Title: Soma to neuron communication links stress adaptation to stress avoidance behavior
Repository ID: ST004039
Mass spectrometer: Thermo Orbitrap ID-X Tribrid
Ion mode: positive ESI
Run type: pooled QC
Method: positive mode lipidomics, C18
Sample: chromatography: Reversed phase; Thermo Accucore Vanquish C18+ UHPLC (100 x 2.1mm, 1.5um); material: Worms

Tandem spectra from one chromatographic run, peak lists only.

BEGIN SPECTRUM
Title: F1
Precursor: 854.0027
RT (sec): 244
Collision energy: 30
# m/z	Abundance
184.0732	100
185.0765	7
END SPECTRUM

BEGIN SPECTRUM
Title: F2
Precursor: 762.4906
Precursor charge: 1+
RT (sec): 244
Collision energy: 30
# m/z	Abundance
184.0732	100
185.0775	5
END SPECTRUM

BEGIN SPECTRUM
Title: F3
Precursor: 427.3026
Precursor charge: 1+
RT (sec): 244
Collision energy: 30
# m/z	Abundance
95.8937	54
184.0734	100
196.1997	49
427.3074	69
END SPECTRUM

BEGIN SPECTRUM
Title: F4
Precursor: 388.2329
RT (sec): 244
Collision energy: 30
# m/z	Abundance
56.7916	28
88.1120	100
124.1073	27
END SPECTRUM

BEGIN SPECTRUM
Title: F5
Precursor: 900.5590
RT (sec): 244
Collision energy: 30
# m/z	Abundance
123.1170	5
166.1587	10
184.0733	100
216.1238	5
367.2594	6
864.5513	27
865.5612	4
END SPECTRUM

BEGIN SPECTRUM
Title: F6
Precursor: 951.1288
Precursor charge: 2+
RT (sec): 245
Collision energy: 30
# m/z	Abundance
166.1587	6
184.0727	4
184.1695	26
202.1072	9
284.1862	4
285.1808	7
302.1955	6
385.2688	15
467.3515	6
485.2897	5
517.3541	4
617.9066	7
658.9450	8
659.4478	6
668.4512	5
759.4940	11
759.9987	6
768.4614	4
800.5344	15
801.0342	10
901.0834	4
901.5891	4
951.1289	100
1151.7349	6
1434.9119	9
1435.9052	8
1718.0997	11
1719.0774	11
END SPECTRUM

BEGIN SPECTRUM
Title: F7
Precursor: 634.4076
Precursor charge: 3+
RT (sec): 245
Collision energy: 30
# m/z	Abundance
166.1594	4
184.0733	100
184.1691	13
185.0767	4
202.1073	17
284.1849	7
285.1815	6
325.7221	8
334.7275	16
335.2287	6
375.7675	13
376.2691	7
385.2690	5
476.3170	28
476.8190	14
477.3214	5
485.2848	6
534.0252	9
534.3572	7
567.3652	5
585.3767	7
617.9089	5
859.5497	16
860.0467	12
860.5531	7
868.5509	13
869.5593	7
1151.7192	6
END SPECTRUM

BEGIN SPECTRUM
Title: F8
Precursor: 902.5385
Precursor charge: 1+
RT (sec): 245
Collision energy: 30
# m/z	Abundance
184.0732	100
864.5635	7
END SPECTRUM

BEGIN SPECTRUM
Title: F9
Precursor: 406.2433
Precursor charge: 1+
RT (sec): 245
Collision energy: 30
# m/z	Abundance
219.8850	100
292.7487	80
320.6761	95
363.1014	80
END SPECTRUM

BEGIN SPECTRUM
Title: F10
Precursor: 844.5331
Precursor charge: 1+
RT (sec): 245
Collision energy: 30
# m/z	Abundance
184.0731	100
185.0769	6
END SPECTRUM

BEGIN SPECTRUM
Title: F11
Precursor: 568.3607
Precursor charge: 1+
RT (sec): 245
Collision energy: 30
# m/z	Abundance
88.1120	10
123.1177	11
154.1302	11
202.1075	17
341.3055	100
526.8256	15
END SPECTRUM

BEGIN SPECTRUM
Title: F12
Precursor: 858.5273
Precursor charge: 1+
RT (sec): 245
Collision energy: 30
# m/z	Abundance
184.0732	100
185.0768	9
END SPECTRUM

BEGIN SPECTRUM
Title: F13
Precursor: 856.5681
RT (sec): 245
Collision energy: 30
# m/z	Abundance
184.0732	100
185.0768	4
END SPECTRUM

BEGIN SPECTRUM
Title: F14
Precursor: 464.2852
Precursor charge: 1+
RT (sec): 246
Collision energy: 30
# m/z	Abundance
66.0219	61
88.1120	100
95.9335	59
145.0851	54
181.1589	74
313.1448	64
335.0030	67
END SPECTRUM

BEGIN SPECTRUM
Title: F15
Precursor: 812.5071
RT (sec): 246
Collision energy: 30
# m/z	Abundance
184.0732	100
END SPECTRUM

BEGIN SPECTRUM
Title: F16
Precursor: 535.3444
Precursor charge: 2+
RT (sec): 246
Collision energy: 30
# m/z	Abundance
120.0571	33
123.1170	15
166.1591	16
184.0710	5
184.1699	15
202.1085	11
281.7024	4
284.1845	6
334.7263	8
366.7608	10
367.2624	13
375.7694	7
385.2698	5
467.3107	6
485.2888	5
517.3559	100
517.8577	61
518.3549	5
535.3495	12
567.3694	5
585.3737	8
728.4333	5
768.4640	7
779.2247	5
798.0621	5
850.5562	4
868.5533	36
869.5597	13
END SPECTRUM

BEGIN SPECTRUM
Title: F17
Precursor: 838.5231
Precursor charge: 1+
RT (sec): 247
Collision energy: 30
# m/z	Abundance
184.0732	100
185.0769	4
838.5280	5
END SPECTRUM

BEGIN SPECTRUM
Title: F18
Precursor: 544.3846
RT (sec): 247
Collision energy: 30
# m/z	Abundance
59.0605	100
123.1167	81
159.0653	93
475.7392	70
END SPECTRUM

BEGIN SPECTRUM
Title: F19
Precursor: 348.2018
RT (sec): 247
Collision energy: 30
# m/z	Abundance
169.0858	100
204.9784	35
326.1707	36
341.1410	36
END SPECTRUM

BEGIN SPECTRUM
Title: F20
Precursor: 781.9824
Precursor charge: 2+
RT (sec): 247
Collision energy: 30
# m/z	Abundance
166.1588	16
184.0731	92
202.1073	24
216.1230	100
217.1262	7
284.1866	11
284.6842	12
285.1815	19
298.2014	26
325.7204	8
367.2582	8
391.7426	19
432.7799	10
467.3116	8
485.2856	15
499.2997	19
533.3338	20
533.8346	9
574.3717	17
574.8716	8
581.3807	9
674.9219	21
675.4213	15
699.4072	12
781.9832	60
982.5819	16
1265.7666	20
1266.7671	11
END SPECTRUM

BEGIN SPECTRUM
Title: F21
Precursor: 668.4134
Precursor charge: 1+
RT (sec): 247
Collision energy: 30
# m/z	Abundance
84.0809	22
123.1171	25
151.1486	17
159.9998	19
184.0730	100
202.1079	39
END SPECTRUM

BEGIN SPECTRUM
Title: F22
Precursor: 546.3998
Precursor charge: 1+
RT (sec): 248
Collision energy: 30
# m/z	Abundance
59.0604	46
88.1120	98
115.9981	51
123.1172	58
159.0651	100
436.9325	53
546.4061	77
END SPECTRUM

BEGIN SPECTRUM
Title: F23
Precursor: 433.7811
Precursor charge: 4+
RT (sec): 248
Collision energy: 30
# m/z	Abundance
163.3289	25
184.0727	41
188.2918	30
202.1082	100
207.8477	29
216.1239	39
223.0726	32
272.2406	29
284.6827	69
326.2264	35
380.2532	54
441.1324	32
END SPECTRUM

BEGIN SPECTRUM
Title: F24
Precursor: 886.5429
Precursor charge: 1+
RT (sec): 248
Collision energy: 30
# m/z	Abundance
184.0731	100
185.0774	4
END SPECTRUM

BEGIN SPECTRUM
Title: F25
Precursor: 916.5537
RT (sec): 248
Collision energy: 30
# m/z	Abundance
102.0915	6
184.0732	100
202.1076	6
284.1861	5
916.5623	6
END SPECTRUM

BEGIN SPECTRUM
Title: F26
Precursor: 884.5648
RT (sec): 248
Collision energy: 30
# m/z	Abundance
184.0731	100
884.5641	5
END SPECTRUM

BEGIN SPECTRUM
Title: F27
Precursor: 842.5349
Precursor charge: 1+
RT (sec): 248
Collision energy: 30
# m/z	Abundance
184.0732	100
185.0765	5
END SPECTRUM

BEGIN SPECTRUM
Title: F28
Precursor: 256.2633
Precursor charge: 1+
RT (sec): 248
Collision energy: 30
# m/z	Abundance
58.2746	9
83.8630	7
100.2442	9
111.0811	9
191.0907	8
256.2635	100
END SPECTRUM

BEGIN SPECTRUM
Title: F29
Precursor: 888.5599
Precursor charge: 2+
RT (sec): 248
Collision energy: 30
# m/z	Abundance
184.0731	100
185.0768	5
888.5631	8
END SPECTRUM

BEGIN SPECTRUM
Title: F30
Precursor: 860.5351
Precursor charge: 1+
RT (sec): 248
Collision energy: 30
# m/z	Abundance
184.0731	100
185.0766	9
END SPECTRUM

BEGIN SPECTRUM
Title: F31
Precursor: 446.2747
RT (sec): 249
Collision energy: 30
# m/z	Abundance
88.1120	100
95.0852	30
102.1281	32
END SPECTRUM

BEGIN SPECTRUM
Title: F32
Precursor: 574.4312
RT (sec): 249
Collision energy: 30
# m/z	Abundance
66.2038	49
72.1784	50
74.0963	100
116.6506	50
148.2618	50
528.2042	68
END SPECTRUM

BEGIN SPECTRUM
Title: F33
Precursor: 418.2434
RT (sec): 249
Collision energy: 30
# m/z	Abundance
58.0200	50
68.8866	49
88.1120	100
102.1274	48
129.0762	41
214.1433	46
335.1505	41
END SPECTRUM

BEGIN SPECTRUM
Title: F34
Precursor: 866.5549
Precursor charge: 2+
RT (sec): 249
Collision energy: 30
# m/z	Abundance
166.1589	13
184.0731	36
184.1693	23
202.1072	15
216.1228	39
284.1855	7
285.1810	14
298.2010	12
385.2697	10
485.2855	7
499.3014	9
517.3557	7
617.9058	10
658.9447	9
659.4465	7
674.9214	7
715.9608	9
716.4624	6
759.4951	12
759.9954	9
768.4642	6
866.5558	100
1151.7303	9
1265.7585	7
1434.9103	10
1435.9083	7
1548.9399	8
1549.9424	6
END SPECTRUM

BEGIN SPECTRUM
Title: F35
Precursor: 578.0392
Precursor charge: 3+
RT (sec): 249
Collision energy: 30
# m/z	Abundance
184.1696	14
202.1071	52
216.1229	62
284.1858	30
284.6833	33
285.1835	26
298.2013	13
325.7227	13
334.7275	34
335.2305	15
375.7651	10
391.7453	32
392.2438	17
426.2751	17
433.2859	10
476.3178	17
476.8179	18
485.2869	27
506.6658	38
507.0002	36
544.6791	12
578.0396	100
585.3772	15
699.4070	16
717.9614	17
718.4600	11
868.5419	11
982.5861	14
END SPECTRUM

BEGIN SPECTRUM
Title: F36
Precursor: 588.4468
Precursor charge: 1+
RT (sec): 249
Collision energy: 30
# m/z	Abundance
67.7332	17
69.9213	19
70.2561	22
86.3723	18
88.1118	100
153.6465	22
END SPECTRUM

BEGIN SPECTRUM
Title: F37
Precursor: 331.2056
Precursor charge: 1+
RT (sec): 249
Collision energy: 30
# m/z	Abundance
59.0603	43
169.0861	59
213.9767	33
241.2320	33
292.1976	38
331.2055	100
END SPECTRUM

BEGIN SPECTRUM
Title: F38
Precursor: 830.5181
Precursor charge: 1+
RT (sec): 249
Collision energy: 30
# m/z	Abundance
184.0731	100
END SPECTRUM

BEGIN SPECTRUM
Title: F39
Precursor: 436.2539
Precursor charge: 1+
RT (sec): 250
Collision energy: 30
# m/z	Abundance
57.0695	79
62.1378	74
64.2297	75
93.6722	78
99.0441	100
106.9366	74
END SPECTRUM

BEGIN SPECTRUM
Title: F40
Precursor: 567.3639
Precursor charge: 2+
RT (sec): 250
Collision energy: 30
# m/z	Abundance
123.1069	6
123.1169	28
202.1070	42
253.6499	4
284.1869	8
284.6835	14
285.1827	9
325.7220	18
384.7352	6
406.2610	6
425.7770	23
426.2104	6
426.2736	31
426.7740	11
485.2840	12
526.3234	54
526.8244	35
527.3289	9
567.3658	100
685.3932	6
768.4658	7
END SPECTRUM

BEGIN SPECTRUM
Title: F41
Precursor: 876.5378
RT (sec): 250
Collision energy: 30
# m/z	Abundance
184.0732	100
185.0766	4
693.4708	16
817.4587	4
END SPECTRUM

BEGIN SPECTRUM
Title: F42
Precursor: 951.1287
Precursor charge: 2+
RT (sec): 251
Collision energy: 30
# m/z	Abundance
166.1588	16
184.0732	7
184.1693	68
185.1727	7
202.1071	16
285.1809	15
302.1959	10
367.2592	8
385.2693	20
467.3534	8
617.9054	8
658.9449	11
659.4460	9
668.4474	7
759.4948	12
759.9957	13
800.5339	19
801.0352	21
801.5370	9
901.0854	9
901.5845	10
951.1279	100
952.6290	15
1151.7301	9
1434.9109	14
1435.9089	13
1718.1006	12
1719.0853	14
END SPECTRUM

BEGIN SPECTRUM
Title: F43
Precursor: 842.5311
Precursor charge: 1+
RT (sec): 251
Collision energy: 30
# m/z	Abundance
184.0731	100
185.0765	13
END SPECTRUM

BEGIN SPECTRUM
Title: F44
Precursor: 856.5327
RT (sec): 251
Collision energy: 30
# m/z	Abundance
184.0731	100
185.0762	4
END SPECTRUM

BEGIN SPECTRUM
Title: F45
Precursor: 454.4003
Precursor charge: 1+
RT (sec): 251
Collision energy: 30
# m/z	Abundance
65.9432	21
70.0648	24
97.0641	33
353.3524	72
454.3992	100
END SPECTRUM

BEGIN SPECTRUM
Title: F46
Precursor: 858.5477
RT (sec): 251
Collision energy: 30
# m/z	Abundance
184.0733	100
END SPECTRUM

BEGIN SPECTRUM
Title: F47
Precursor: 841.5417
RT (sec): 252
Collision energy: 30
# m/z	Abundance
184.0732	100
185.0765	9
END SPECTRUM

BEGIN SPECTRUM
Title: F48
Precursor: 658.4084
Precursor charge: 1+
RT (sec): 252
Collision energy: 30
# m/z	Abundance
89.0596	88
94.9749	32
109.9303	29
123.1168	44
133.0860	92
153.0177	29
184.0739	99
242.0793	27
377.6830	32
504.0731	34
517.3902	100
END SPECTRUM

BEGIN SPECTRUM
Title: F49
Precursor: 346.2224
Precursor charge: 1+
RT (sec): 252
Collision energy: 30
# m/z	Abundance
51.1221	55
81.4053	56
88.1123	90
113.0596	100
158.8220	60
234.4907	65
END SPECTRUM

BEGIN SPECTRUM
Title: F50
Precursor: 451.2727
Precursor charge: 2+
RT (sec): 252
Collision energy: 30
# m/z	Abundance
95.0855	12
112.5481	10
120.0572	100
121.0605	12
122.0540	16
123.1168	42
216.1231	34
284.1857	22
343.7114	19
344.2008	11
485.2903	21
627.5255	12
699.4067	34
END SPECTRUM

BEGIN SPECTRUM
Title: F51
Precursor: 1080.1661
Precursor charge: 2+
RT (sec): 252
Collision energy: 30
# m/z	Abundance
166.1598	20
184.1694	26
202.1073	20
216.1228	54
217.1263	6
284.1862	8
285.1818	15
298.2028	14
324.2187	7
367.2605	9
385.2687	16
429.2212	7
458.3531	6
485.2904	6
499.3022	12
539.3328	6
831.5262	8
832.5358	6
930.0820	8
973.6046	10
974.0985	7
1080.1752	100
1081.6753	15
1862.1609	10
1863.1823	9
1864.0972	6
1976.1724	9
1977.1469	10
END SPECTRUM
